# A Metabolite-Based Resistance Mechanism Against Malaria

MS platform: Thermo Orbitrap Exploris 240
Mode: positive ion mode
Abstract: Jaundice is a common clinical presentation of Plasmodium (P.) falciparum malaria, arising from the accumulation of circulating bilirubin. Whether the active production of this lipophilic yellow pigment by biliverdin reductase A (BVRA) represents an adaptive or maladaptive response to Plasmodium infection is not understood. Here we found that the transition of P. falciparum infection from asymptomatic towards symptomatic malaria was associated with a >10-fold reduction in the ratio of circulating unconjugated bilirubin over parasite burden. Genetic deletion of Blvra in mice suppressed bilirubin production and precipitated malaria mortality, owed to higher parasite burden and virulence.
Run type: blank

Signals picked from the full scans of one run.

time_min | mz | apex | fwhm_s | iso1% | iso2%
14.43 | 237.1691 | 1.4e4 | 102 | - | -
14.43 | 79.9895 | 1.0e4 | 7 | - | -
14.43 | 140.1260 | 1.0e4 | 13 | - | -
14.43 | 305.9118 | 9.8e3 | 15 | - | -
14.45 | 799.4213 | 3.4e4 | 4 | - | -
14.45 | 266.9375 | 1.4e4 | 41 | - | -
14.45 | 169.1332 | 1.3e4 | 391 | - | -
14.45 | 223.1535 | 1.3e4 | 96 | - | -
14.45 | 101.1151 | 1.0e4 | 14 | - | -
14.46 | 368.2189 | 1.2e4 | 10 | - | -
14.46 | 377.2281 | 1.2e4 | 9 | - | -
14.46 | 112.0503 | 1.0e4 | 13 | - | -
14.46 | 757.3997 | 9.7e3 | 6 | - | -
14.48 | 757.2989 | 2.4e4 | 21 | - | -
14.48 | 846.8268 | 1.5e4 | 6 | - | -
14.48 | 796.7893 | 1.2e4 | 6 | - | -
14.48 | 187.1436 | 1.0e4 | 7 | - | -
14.49 | 841.4993 | 3.9e4 | 11 | - | -
14.49 | 890.9989 | 3.0e4 | 6 | - | -
14.49 | 841.5550 | 2.1e4 | 18 | - | -
14.49 | 798.2607 | 1.5e4 | 10 | - | -
14.49 | 360.8742 | 1.2e4 | 19 | - | -
14.49 | 170.0960 | 9.7e3 | 11 | - | -
14.51 | 759.3003 | 2.7e4 | 8 | - | -
14.51 | 392.3725 | 1.2e4 | 25 | - | -
14.51 | 314.2683 | 9.5e3 | 11 | - | -
14.53 | 843.7219 | 2.4e4 | 6 | - | -
14.53 | 245.1135 | 9.8e3 | 4 | - | -
14.53 | 395.3551 | 9.7e3 | 12 | - | -
14.54 | 890.7053 | 3.8e4 | 9 | - | -
14.54 | 797.2096 | 2.8e4 | 8 | - | -
14.54 | 799.3146 | 2.6e4 | 5 | - | -
14.54 | 314.1803 | 1.0e4 | 9 | - | -
14.54 | 448.3622 | 9.8e3 | 4 | - | -
14.54 | 892.2323 | 9.5e3 | 9 | - | -
14.56 | 797.2626 | 2.6e4 | 5 | - | -
14.56 | 98.0597 | 1.2e4 | 46 | - | -
14.56 | 163.1226 | 1.1e4 | 21 | - | -
14.56 | 564.3576 | 1.1e4 | 5 | - | -
14.57 | 890.8806 | 4.0e4 | 8 | - | -
14.57 | 273.9164 | 1.7e4 | 217 | - | -
14.59 | 198.1483 | 1.4e4 | 7 | - | -
14.59 | 304.8951 | 9.5e3 | 13 | - | -
14.60 | 843.5545 | 2.4e4 | 12 | - | -
14.60 | 126.0546 | 1.7e4 | 250 | - | -
14.60 | 256.2265 | 9.5e3 | 10 | - | -
14.62 | 759.4503 | 1.5e4 | 10 | - | -
14.62 | 298.2733 | 1.2e4 | 48 | - | -
14.62 | 513.4180 | 9.5e3 | 6 | - | -
14.63 | 323.8657 | 1.0e4 | 5 | - | -
14.63 | 849.3260 | 9.5e3 | 6 | - | -
14.65 | 890.5866 | 4.0e4 | 6 | - | -
14.65 | 799.3684 | 2.8e4 | 20 | - | -
14.65 | 890.9398 | 2.6e4 | 6 | - | -
14.65 | 183.1488 | 1.6e4 | 132 | - | -
14.65 | 797.3690 | 1.5e4 | 11 | - | -
14.65 | 226.1797 | 1.4e4 | 269 | - | -
14.65 | 844.0529 | 1.2e4 | 6 | - | -
14.65 | 857.5667 | 9.5e3 | 8 | - | -
14.66 | 799.8384 | 1.8e4 | 9 | - | -
14.66 | 843.4974 | 1.3e4 | 5 | - | -
14.66 | 757.0486 | 1.2e4 | 6 | - | -
14.68 | 841.2208 | 3.4e4 | 7 | - | -
14.68 | 302.1955 | 1.8e4 | 333 | - | -
14.68 | 185.1837 | 1.2e4 | 15 | - | -
14.69 | 139.0498 | 1.9e4 | 73 | - | -
14.69 | 282.9043 | 1.2e4 | 6 | - | -
14.69 | 685.2016 | 1.2e4 | 29 | - | -
14.71 | 395.3552 | 1.1e4 | 9 | - | -
14.71 | 324.2372 | 9.9e3 | 7 | - | -
14.72 | 841.3882 | 4.1e4 | 11 | - | -
14.72 | 893.0579 | 1.6e4 | 6 | - | -
14.72 | 133.1049 | 1.1e4 | 21 | - | -
14.72 | 120.1016 | 1.1e4 | 20 | - | -
14.72 | 227.1273 | 1.1e4 | 20 | - | -
14.74 | 97.0393 | 1.2e4 | 23 | - | -
14.74 | 179.1174 | 1.1e4 | 9 | - | -
14.74 | 377.2282 | 1.0e4 | 18 | - | -
14.76 | 799.4734 | 2.0e4 | 9 | - | -
14.76 | 800.1025 | 1.8e4 | 6 | - | -
14.76 | 798.4713 | 1.7e4 | 11 | - | -
14.76 | 187.9808 | 1.4e4 | 42 | - | -
14.76 | 681.4819 | 1.3e4 | 18 | - | -
14.76 | 354.9312 | 1.1e4 | 22 | - | -
14.76 | 101.0706 | 1.0e4 | 6 | - | -
14.77 | 890.7044 | 3.2e4 | 8 | - | -
14.77 | 757.3508 | 2.0e4 | 10 | - | -
14.77 | 222.1119 | 1.4e4 | 11 | - | -
14.77 | 707.4894 | 1.2e4 | 37 | - | -
14.77 | 891.0587 | 1.2e4 | 8 | - | -
14.79 | 799.2636 | 2.7e4 | 6 | - | -
14.79 | 797.2097 | 2.5e4 | 6 | - | -
14.79 | 891.1170 | 1.7e4 | 7 | - | -
14.79 | 198.1596 | 1.2e4 | 5 | - | -
14.79 | 223.1534 | 1.1e4 | 12 | - | -
14.80 | 173.1168 | 1.4e4 | 226 | - | -
14.80 | 757.4503 | 1.2e4 | 10 | - | -
14.80 | 318.2268 | 1.2e4 | 5 | - | -
14.80 | 314.2683 | 1.0e4 | 6 | - | -
14.82 | 842.1629 | 1.3e4 | 8 | - | -
